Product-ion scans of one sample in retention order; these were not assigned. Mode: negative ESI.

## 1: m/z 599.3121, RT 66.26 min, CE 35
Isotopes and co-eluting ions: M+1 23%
strong (>30%): 241.125 283.229 315.063 419.311
medium (5-30%): 223.128 242.155 420.317 516.823 563.972 582.251
weak (<5%): 484.378 515.560 539.471 543.026 554.918 562.341

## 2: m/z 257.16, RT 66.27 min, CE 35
strong (>30%): 213.190 239.218 241.242
medium (5-30%): 74.936 195.050 197.158 211.070 221.021 229.045
weak (<5%): 92.901 127.154 141.081 183.161 237.072 240.084 243.000

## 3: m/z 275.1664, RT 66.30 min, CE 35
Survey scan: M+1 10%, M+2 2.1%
strong (>30%): 257.187

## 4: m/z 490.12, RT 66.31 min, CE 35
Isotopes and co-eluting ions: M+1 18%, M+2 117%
strong (>30%): 454.165
weak (<5%): 452.145

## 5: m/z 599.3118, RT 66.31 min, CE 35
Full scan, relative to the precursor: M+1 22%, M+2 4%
strong (>30%): 241.047 283.349 284.354 315.038 419.289
medium (5-30%): 316.158 420.397 581.475
weak (<5%): 223.138 242.076 437.425 526.790 527.686 541.258 582.441

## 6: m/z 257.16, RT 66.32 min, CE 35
strong (>30%): 213.233 239.158 241.212
medium (5-30%): 197.102 211.043 220.957 221.926 236.959
weak (<5%): 92.885 195.211 225.208

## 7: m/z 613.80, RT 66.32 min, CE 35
strong (>30%): 337.288 483.584 493.883 541.469 575.512 577.248 595.447 596.285
medium (5-30%): 275.339 290.210 458.552 477.352 496.137 502.296 523.921 534.205 551.486 561.363 567.523 568.248 569.120 570.283

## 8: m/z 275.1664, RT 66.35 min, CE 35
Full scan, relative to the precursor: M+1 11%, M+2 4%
strong (>30%): 257.265

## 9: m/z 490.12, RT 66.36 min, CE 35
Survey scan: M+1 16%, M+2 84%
strong (>30%): 454.337
medium (5-30%): 452.240
weak (<5%): 444.011 453.717

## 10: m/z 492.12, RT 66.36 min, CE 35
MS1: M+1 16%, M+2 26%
strong (>30%): 454.192 456.299
medium (5-30%): 445.471 446.414 455.315
weak (<5%): 457.708 474.022

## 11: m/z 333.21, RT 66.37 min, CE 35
strong (>30%): 315.292
medium (5-30%): 255.123 271.286 287.079 297.226

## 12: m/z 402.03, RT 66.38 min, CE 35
strong (>30%): 364.056 366.189
medium (5-30%): 356.178 383.150 384.136
weak (<5%): 300.081 322.331 373.987 393.180

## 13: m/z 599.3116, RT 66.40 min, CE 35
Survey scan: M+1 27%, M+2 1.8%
strong (>30%): 241.080 283.300 315.139 419.281
medium (5-30%): 581.420
weak (<5%): 437.146 563.198

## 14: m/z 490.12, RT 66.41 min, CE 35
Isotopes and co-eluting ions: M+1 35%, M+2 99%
strong (>30%): 454.203
weak (<5%): 444.354 452.331

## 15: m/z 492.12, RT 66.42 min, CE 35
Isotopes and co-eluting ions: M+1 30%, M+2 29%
strong (>30%): 454.202 456.297
medium (5-30%): 445.339 455.287
weak (<5%): 446.519

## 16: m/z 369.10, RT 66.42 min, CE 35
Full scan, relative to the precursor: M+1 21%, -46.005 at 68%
strong (>30%): 323.199
medium (5-30%): 333.152 350.702 351.390
weak (<5%): 341.286

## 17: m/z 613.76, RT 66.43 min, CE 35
strong (>30%): 346.300 477.993 577.908 585.797 594.863 595.899 599.330
medium (5-30%): 253.118 255.097 401.312 424.934 458.808 462.170 476.924 502.195 505.827 507.364 511.901 521.158 528.839 534.543 540.078 545.127 556.422 567.548 570.074 593.792 596.724

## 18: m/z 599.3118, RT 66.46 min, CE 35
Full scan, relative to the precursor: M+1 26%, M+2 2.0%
strong (>30%): 241.032 315.113 419.391
medium (5-30%): 425.304 437.293 479.228 554.159 581.253 582.386
weak (<5%): 170.975 222.845 387.166 499.924 502.885 531.151 542.736

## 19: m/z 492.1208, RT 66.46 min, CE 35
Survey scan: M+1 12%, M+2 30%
strong (>30%): 454.198 456.234
medium (5-30%): 445.482 446.358 455.517 473.827
weak (<5%): 395.321

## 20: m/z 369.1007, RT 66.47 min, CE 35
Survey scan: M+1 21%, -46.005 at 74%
strong (>30%): 323.206
medium (5-30%): 325.265 350.353 351.330
weak (<5%): 334.209

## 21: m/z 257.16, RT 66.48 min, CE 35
strong (>30%): 213.215 239.117 241.260
medium (5-30%): 195.051 197.237 210.993 221.038 221.991 223.194
weak (<5%): 177.134

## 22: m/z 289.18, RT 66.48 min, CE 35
strong (>30%): 271.202

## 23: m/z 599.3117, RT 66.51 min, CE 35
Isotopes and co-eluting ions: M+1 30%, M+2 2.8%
strong (>30%): 283.343 315.158
medium (5-30%): 241.104 419.303
weak (<5%): 223.016 581.541

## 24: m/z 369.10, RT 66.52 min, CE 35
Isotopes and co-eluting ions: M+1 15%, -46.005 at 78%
strong (>30%): 323.163
medium (5-30%): 351.217
weak (<5%): 325.049

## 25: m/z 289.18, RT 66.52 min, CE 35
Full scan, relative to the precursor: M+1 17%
strong (>30%): 271.273

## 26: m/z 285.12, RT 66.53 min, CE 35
strong (>30%): 241.228 267.121
medium (5-30%): 249.156 268.016 269.321
weak (<5%): 201.183 212.762 243.132

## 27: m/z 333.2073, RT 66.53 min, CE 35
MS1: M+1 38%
strong (>30%): 315.214
medium (5-30%): 297.273
weak (<5%): 289.133

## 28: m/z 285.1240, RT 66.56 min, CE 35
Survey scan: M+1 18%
strong (>30%): 267.142
medium (5-30%): 201.154 241.242 269.251
weak (<5%): 165.139 171.114 239.116 249.118 257.267 265.176

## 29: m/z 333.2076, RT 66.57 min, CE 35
strong (>30%): 315.280
medium (5-30%): 255.314 271.227 297.183
weak (<5%): 287.106

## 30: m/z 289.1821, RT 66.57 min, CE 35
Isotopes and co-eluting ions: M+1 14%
strong (>30%): 271.195
weak (<5%): 273.237

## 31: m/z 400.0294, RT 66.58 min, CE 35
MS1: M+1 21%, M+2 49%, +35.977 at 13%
strong (>30%): 364.074

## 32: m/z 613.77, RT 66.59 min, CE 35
strong (>30%): 322.951 567.007 595.420
medium (5-30%): 230.143 356.813 443.408 469.680 511.404 518.091 541.851 544.888 550.077 553.103 553.962 558.347 568.151 577.891 596.863
weak (<5%): 316.171

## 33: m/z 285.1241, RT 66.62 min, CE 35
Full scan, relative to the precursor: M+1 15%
strong (>30%): 241.157 267.137
medium (5-30%): 191.127 223.239 239.272 248.019 248.959 268.143 269.303
weak (<5%): 169.218 211.152 224.951 237.295

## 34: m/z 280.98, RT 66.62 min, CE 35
strong (>30%): 235.121 237.164 263.032
medium (5-30%): 209.244 245.068 253.249 265.080
weak (<5%): 153.080 153.956 176.857 186.068

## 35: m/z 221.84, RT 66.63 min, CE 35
strong (>30%): 112.982 123.042 128.903 131.955 161.094 176.998 204.958
medium (5-30%): 87.035 92.915 98.977 102.888 109.891 111.099 131.007 138.003 150.889 163.937 165.004 178.053 185.913 206.938

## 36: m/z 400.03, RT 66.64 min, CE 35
strong (>30%): 364.169

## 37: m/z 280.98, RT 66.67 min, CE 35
strong (>30%): 234.975 237.012 244.963 263.045 265.142
medium (5-30%): 112.916 120.922 126.933 149.192 166.998 171.086 196.825 223.004 232.920 239.064 266.305
weak (<5%): 94.905 139.004 221.264 245.787

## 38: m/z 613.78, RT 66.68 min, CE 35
strong (>30%): 223.006 446.113 521.966 547.471 549.791 567.502 568.543 577.935 595.055 604.299
medium (5-30%): 342.954 389.080 413.356 425.092 451.235 457.101 474.286 504.012 517.070 551.459 559.823 569.489

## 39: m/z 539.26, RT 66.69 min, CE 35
strong (>30%): 377.357
medium (5-30%): 281.884 493.501 502.880 504.491
weak (<5%): 447.192 479.751 484.896 521.105 522.466

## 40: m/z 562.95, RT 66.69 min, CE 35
strong (>30%): 263.089 443.778 504.951 516.218 517.745 526.249 544.706
medium (5-30%): 245.986 255.196 263.741 366.192 375.330 383.132 388.313 391.296 393.038 463.329 466.412 478.219 482.220 498.962 508.228 514.990 519.560 521.004 524.114 534.444 543.358 545.420 548.325

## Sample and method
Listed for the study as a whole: food metagenome, blank sample
MS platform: LTQ-FT (Thermo Fisher Scientific)
Sample: food: Liquid milk; organism: food metagenome
Dataset: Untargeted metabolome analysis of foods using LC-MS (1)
